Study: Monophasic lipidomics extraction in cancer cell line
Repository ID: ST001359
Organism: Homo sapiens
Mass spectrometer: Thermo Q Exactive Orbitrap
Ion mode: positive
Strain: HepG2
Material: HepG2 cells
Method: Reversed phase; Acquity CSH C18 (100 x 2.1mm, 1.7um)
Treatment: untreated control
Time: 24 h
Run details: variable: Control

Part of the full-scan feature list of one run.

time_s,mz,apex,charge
684,790.5704,1.6e6,1
684,686.5853,9.1e5,1
684,910.5295,7.3e5,1
684,707.7050,5.5e5,1
684,763.7648,4.8e5,1
684,612.6096,4.5e5,1
684,1008.5074,3.9e5,1
684,656.5833,3.5e5,1
684,882.5307,3.2e5,1
684,733.7562,2.6e5,1
685,692.6670,2.2e6,1
685,721.7188,1.1e6,1
685,779.7611,8.4e5,1
685,765.7448,7.6e5,1
685,719.7392,6.4e5,1
685,976.7671,6.3e5,1
685,761.6874,5.9e5,1
685,706.6832,4.8e5,-
685,1002.4901,4.3e5,1
685,888.5469,4.2e5,1
685,692.6212,3.7e5,1
685,1128.4659,3.6e5,1
685,654.6399,3.6e5,1
685,998.7490,3.6e5,1
685,838.7153,2.9e5,1
686,829.7168,5.2e6,1
686,693.7229,8.9e5,1
686,843.7328,6.9e5,1
686,707.7400,3.8e5,1
686,851.6977,3.1e5,-
687,764.5527,5.3e5,1
687,802.6335,3.9e5,1
687,681.6908,2.6e5,1
687,586.5935,2.5e5,1
687,666.6519,9.6e5,1
687,695.7032,4.5e5,1
687,367.3364,4.1e5,1
687,753.7451,3.9e5,1
687,660.5704,3.7e5,1
687,884.5130,3.5e5,1
687,735.6769,2.8e5,1
688,852.6488,7.4e5,1
688,739.7288,3.5e5,1
688,850.6531,3.0e5,1
689,834.6800,5.0e6,1
689,1070.3305,2.1e6,1
689,794.6875,1.6e6,1
689,954.6363,5.3e5,1
689,839.6982,5.2e5,1
689,937.6764,3.6e5,1
689,674.6458,8.2e5,1
690,652.6247,3.7e5,1
690,634.6147,2.9e5,1
690,263.2698,7.0e5,-
690,684.6516,2.5e5,1
691,854.7015,9.0e5,1
692,790.7402,3.0e5,-
694,828.6871,4.9e5,-
694,829.7186,2.9e6,1
694,594.7864,5.4e5,-
694,852.6919,4.3e5,1
694,824.6923,3.4e5,1
695,262.9075,1.7e6,-
695,622.7853,5.7e5,-
695,496.8076,5.6e5,-
695,616.7698,4.4e5,-
695,354.8675,3.5e5,-
695,742.7443,3.1e5,-
695,932.6827,2.7e5,-
695,376.8491,2.4e5,-
695,382.8666,2.5e6,-
695,414.9253,2.9e5,-
696,933.2716,1.8e6,1
696,474.8269,8.8e5,-
696,502.8260,8.4e5,-
696,398.8409,3.7e5,-
696,948.2870,2.7e5,1
696,947.2875,2.5e5,-
697,600.8036,1.1e6,-
697,692.7631,4.2e5,-
697,696.6301,2.7e5,1
698,644.6356,2.8e6,1
698,749.7509,2.0e6,1
698,763.7665,1.2e6,1
698,804.6853,9.4e5,1
698,684.6279,9.3e5,1
698,810.6386,5.3e5,1
698,656.5839,3.9e5,1
698,722.6459,3.8e5,1
698,726.6617,2.9e5,1
698,367.3365,2.8e6,1
698,792.8295,1.5e6,1
698,705.7245,1.1e6,1
698,806.8454,8.9e5,1
700,751.7660,2.3e6,1
700,632.6312,5.3e5,1
700,737.7510,4.8e6,1
700,672.6274,2.8e6,1
700,694.6834,3.8e5,1
700,682.5992,3.4e5,1
700,792.5863,3.2e5,1
701,636.6309,3.5e6,1
701,618.6201,1.1e6,1
701,723.7351,8.9e5,1
701,830.6999,8.6e5,1
701,826.7146,3.4e5,1
701,658.6118,3.1e5,1
702,700.6287,6.5e5,-
702,630.5509,5.5e5,1
702,831.7340,3.7e5,1
703,711.7354,2.0e6,1
703,646.6128,1.4e6,1
703,814.7155,1.2e6,1
703,725.7508,1.1e6,1
703,836.6969,6.0e5,1
703,606.6171,3.1e5,1
703,701.6320,2.9e5,1
703,843.7348,2.4e5,1
704,714.7461,3.5e5,-
705,676.6620,5.2e5,1
706,644.6355,1.9e6,1
706,749.7513,1.4e6,1
706,763.7671,8.1e5,1
706,684.6284,5.6e5,1
706,668.6567,1.3e6,1
706,800.6913,2.8e5,1
709,723.7354,6.0e6,1
709,737.7510,3.5e6,1
709,658.6119,3.0e6,1
709,814.6724,2.3e6,1
709,883.7419,5.2e5,1
709,680.6679,3.4e5,1
709,826.7144,3.4e5,1
709,796.6376,3.3e5,1
709,778.5681,3.2e5,1
709,819.6278,2.9e5,1
709,897.7579,2.7e5,1
710,648.6302,7.0e5,1
711,666.6412,1.0e6,1
711,898.7271,3.2e5,1
711,846.6968,5.8e5,1
713,664.6623,2.0e6,1
714,872.7122,4.8e5,1
715,843.7345,7.7e5,1
715,676.6623,6.1e5,1
715,249.2541,3.7e5,-
716,638.6466,1.1e6,1
717,1145.3519,1.4e6,1
717,1144.3511,1.2e6,-
717,668.6210,6.8e5,1
717,673.5760,6.4e5,1
717,846.2950,5.2e5,1
718,647.5605,6.2e5,1
718,607.5680,2.5e5,1
718,694.6366,5.5e5,1
718,699.5918,4.1e5,1
718,642.6052,3.7e5,1
720,794.7406,1.3e6,1
720,724.6624,8.0e5,1
720,698.6464,6.9e5,1
720,808.7561,5.8e5,1
720,681.6199,2.4e5,1
721,664.6621,1.7e6,1
721,768.7251,1.3e6,1
721,782.7405,5.9e5,1
722,993.7726,2.0e6,1
722,653.5520,6.6e5,1
722,998.7277,5.4e5,1
722,1077.8667,2.8e5,1
722,1014.6957,2.7e5,1
722,1063.8514,5.7e5,1
723,634.6515,1.6e6,1
723,721.7562,7.7e5,1
723,735.7715,4.0e5,1
724,725.7507,6.9e5,1
724,660.6279,4.6e5,1
724,916.7161,2.6e5,-
725,608.6355,2.1e6,1
725,695.7401,8.4e5,1
725,709.7556,4.3e5,1
725,812.7235,3.5e5,-
726,360.8847,5.5e5,-
726,777.7825,4.1e5,1
726,302.1450,3.9e5,-
726,754.6931,3.5e5,1
726,578.8221,3.0e5,-
726,458.8622,2.8e5,-
726,1030.6599,2.5e5,-
726,676.6614,3.7e6,1
726,1007.2901,1.3e6,1
726,658.6505,1.0e6,1
726,763.7662,7.4e5,1
726,480.8443,6.4e5,-
726,684.6145,4.7e5,1
726,698.7803,3.9e5,-
726,818.7396,3.2e5,-
726,834.7067,2.8e5,-
726,1022.3055,2.4e5,1
728,838.7502,2.8e5,1
728,840.7220,2.5e5,1
